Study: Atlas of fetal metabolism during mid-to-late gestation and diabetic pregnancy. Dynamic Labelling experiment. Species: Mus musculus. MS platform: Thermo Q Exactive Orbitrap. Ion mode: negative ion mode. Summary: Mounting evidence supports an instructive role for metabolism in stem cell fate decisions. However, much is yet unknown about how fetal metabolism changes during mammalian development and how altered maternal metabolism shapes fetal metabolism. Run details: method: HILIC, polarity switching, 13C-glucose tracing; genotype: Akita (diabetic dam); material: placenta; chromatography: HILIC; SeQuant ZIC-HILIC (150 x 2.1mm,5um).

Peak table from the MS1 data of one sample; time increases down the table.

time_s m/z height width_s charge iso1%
409 218.0655 1.1e5 13 - -
409 756.0211 1.1e5 13 - -
409 150.0770 1.0e5 22 - -
409 322.9263 1.0e5 13 - -
409 700.0541 1.0e5 16 - -
409 107.0235 9.2e4 34 - -
409 333.1506 9.0e4 22 - -
409 266.9778 8.9e4 16 - -
409 245.0168 8.5e4 13 - -
409 320.8210 8.3e4 22 - -
409 333.0580 7.1e4 56 - -
409 165.9895 6.8e4 16 - -
409 280.9934 6.2e4 16 - -
409 267.9813 5.6e4 13 - -
409 309.1078 5.2e4 23 - -
409 120.0551 4.0e4 20 - -
409 110.0231 3.9e4 38 - -
409 238.1071 3.6e4 110 - -
409 123.0548 2.8e4 20 - -
409 140.0699 2.5e4 23 - -
413 102.9423 1.6e5 31 - -
413 328.1336 1.5e5 25 - -
413 128.9579 1.4e5 34 - -
413 665.1083 1.2e5 16 - -
413 149.0438 1.1e5 41 - -
413 79.9553 1.1e5 13 - -
413 316.1329 1.1e5 16 - -
413 226.0317 1.0e5 19 - -
413 543.0607 8.8e4 16 - -
413 131.9449 8.5e4 34 - -
413 255.0374 8.1e4 19 - -
413 73.5677 7.3e4 19 - -
413 330.1404 7.0e4 22 - -
413 152.0006 6.0e4 47 - -
413 321.8242 4.8e4 13 - -
413 266.8704 4.6e4 16 - -
413 334.1242 4.5e4 16 - -
413 304.8468 4.4e4 16 - -
413 304.1332 4.1e4 16 - -
413 157.0490 4.1e4 32 - -
413 258.0477 4.0e4 22 - -
413 127.0408 3.7e4 19 - -
416 158.9684 1.5e5 34 - -
416 170.9685 1.4e5 34 - -
416 126.9786 1.2e5 34 - -
416 181.0614 1.1e5 34 - -
416 217.1179 7.6e4 19 - -
416 112.9840 7.0e4 40 - -
416 100.9631 6.7e4 31 - -
416 130.9646 6.0e4 31 - -
416 161.0026 5.9e4 31 - -
416 173.9785 5.8e4 34 - -
416 163.0506 5.7e4 37 - -
416 87.9552 4.9e4 31 - -
416 145.0491 3.9e4 69 - -
416 261.1484 3.6e4 32 - -
419 190.0616 1.7e5 12 - -
419 168.9892 1.4e5 34 - -
419 332.1472 8.3e4 22 - -
419 160.9751 6.1e4 34 - -
419 174.0059 5.9e4 28 - -
419 115.9501 5.7e4 28 - -
419 144.0649 5.4e4 25 - -
419 129.9887 5.2e4 31 - -
419 123.9790 4.3e4 38 - -
422 603.1552 1.8e5 9 - -
422 90.0173 8.6e4 34 - -
422 329.1372 6.1e4 22 - -
425 150.0576 1.6e5 12 - -
425 190.9501 1.5e5 18 - -
425 353.0252 1.5e5 12 - -
425 471.1026 1.4e5 15 - -
425 222.9765 1.4e5 15 - -
425 246.9167 1.4e5 15 - -
425 156.9892 1.3e5 34 - -
425 223.9925 1.1e5 18 - -
425 304.0426 8.6e4 12 - -
425 298.1127 8.3e4 34 - -
425 356.0504 8.3e4 15 - -
425 264.9275 8.1e4 15 - -
425 281.9776 8.1e4 12 - -
425 125.0223 8.0e4 25 - -
425 72.9916 7.7e4 47 - -
425 147.0409 7.3e4 21 - -
425 174.9761 7.3e4 15 - -
425 252.9507 7.1e4 15 - -
425 308.9170 6.6e4 12 - -
425 335.0729 6.4e4 15 - -
425 290.9066 6.3e4 12 - -
425 211.0808 5.4e4 12 - -
425 97.0279 5.1e4 37 - -
425 328.8621 4.9e4 12 - -
425 170.0999 4.2e4 87 - -
425 86.9684 4.1e4 31 - -
428 428.1067 1.8e5 12 - -
428 228.0377 1.6e5 15 - -
428 316.1150 1.6e5 15 - -
428 124.9993 1.5e5 18 - -
428 302.0996 1.4e5 15 - -
428 299.1002 1.3e5 18 - -
428 436.1569 1.3e5 15 - -
428 270.9616 1.3e5 22 - -
428 260.0220 1.2e5 15 - -
428 296.0364 1.2e5 28 - -
428 230.0171 1.2e5 15 - -
428 305.9287 1.1e5 18 - -
428 136.0500 1.0e5 44 - -
428 208.0090 1.0e5 12 - -
428 365.1362 1.0e5 28 - -
428 346.1253 9.3e4 15 - -
428 167.0098 9.3e4 15 - -
428 289.9549 8.1e4 19 - -
428 267.9731 7.5e4 15 - -
428 300.0830 6.8e4 12 - -
428 117.0364 6.5e4 28 - -
428 217.0104 6.0e4 34 - -
428 207.0024 6.0e4 12 - -
428 230.9428 5.4e4 15 - -
428 174.0148 5.1e4 12 - -
428 88.0415 4.9e4 12 - -
428 164.0540 3.7e4 28 - -
428 74.9983 3.6e4 28 - -
428 149.9945 3.6e4 28 - -
428 166.0603 3.4e4 34 - -
431 485.1816 1.8e5 12 - -
431 283.1122 1.4e5 12 - -
431 123.0467 1.4e5 34 - -
431 95.0122 1.4e5 34 - -
431 247.0920 1.4e5 12 - -
431 111.0071 1.3e5 25 - -
431 182.0645 1.3e5 31 - -
431 99.0072 1.2e5 60 - -
431 359.1179 1.0e5 31 - -
431 212.0636 8.8e4 12 - -
431 243.0478 8.8e4 15 - -
431 349.1599 8.7e4 28 - -
431 407.0936 8.2e4 25 - -
431 184.0712 7.7e4 34 - -
431 401.0733 7.5e4 22 - -
431 313.1343 7.1e4 12 - -
431 383.0628 7.0e4 25 - -
431 100.0290 6.8e4 31 - -
431 389.0831 6.5e4 15 - -
431 328.0359 6.1e4 12 - -
431 283.0285 6.1e4 19 - -
431 153.0151 6.0e4 25 - -
431 457.1667 5.0e4 12 - -
431 141.0153 4.7e4 37 - -
431 213.0154 4.4e4 25 - -
431 96.9976 4.4e4 12 - -
434 124.0084 1.8e5 15 - -
434 224.9726 1.6e5 15 - -
434 469.0866 1.3e5 19 - -
434 264.1075 1.1e5 25 - -
434 187.1072 1.0e5 19 - -
434 223.0485 1.0e5 15 - -
434 217.0814 9.3e4 15 - -
434 209.0287 8.0e4 19 - -
434 443.1381 6.8e4 28 - -
434 168.9528 6.5e4 22 - -
434 410.0139 5.6e4 12 - -
434 266.0359 5.3e4 12 - -
434 137.9876 5.3e4 12 - -
434 355.1800 4.8e4 25 - -
434 141.0110 4.6e4 12 - -
434 311.0968 4.4e4 28 - -
434 107.0438 3.6e4 19 - -
437 145.0966 1.5e5 22 - -
437 173.0010 6.2e4 9 - -
437 103.0021 3.9e4 76 - -
440 225.9510 1.5e5 9 - -
440 198.0158 8.8e4 9 - -
440 90.0455 7.4e4 12 - -
440 142.0493 7.0e4 33 - -
440 247.0379 6.8e4 19 - -
440 307.8967 6.5e4 12 - -
440 202.1181 5.2e4 16 - -
440 172.9946 4.3e4 16 - -
440 159.0282 2.8e4 12 - -
443 211.9951 1.4e5 12 - -
443 209.9772 1.1e5 12 - -
443 225.0977 1.1e5 22 - -
443 168.0415 7.8e4 33 - -
443 150.9928 7.6e4 12 - -
443 156.0284 7.5e4 9 - -
443 196.0211 5.5e4 9 - -
443 72.0076 5.1e4 34 - -
443 304.1135 4.9e4 25 - -
443 140.9379 2.2e4 33 - -
446 343.0892 9.6e4 23 - -
446 140.0102 9.0e4 25 - -
446 134.9238 6.9e4 33 - -
446 410.0966 6.0e4 35 - -
446 423.0277 4.6e4 25 - -
446 196.9243 4.4e4 26 - -
446 291.9956 3.5e4 13 - -
446 307.9695 3.3e4 13 - -
446 185.0551 3.0e4 51 - -
446 254.0011 2.6e4 13 - -
446 249.9876 2.5e4 19 - -
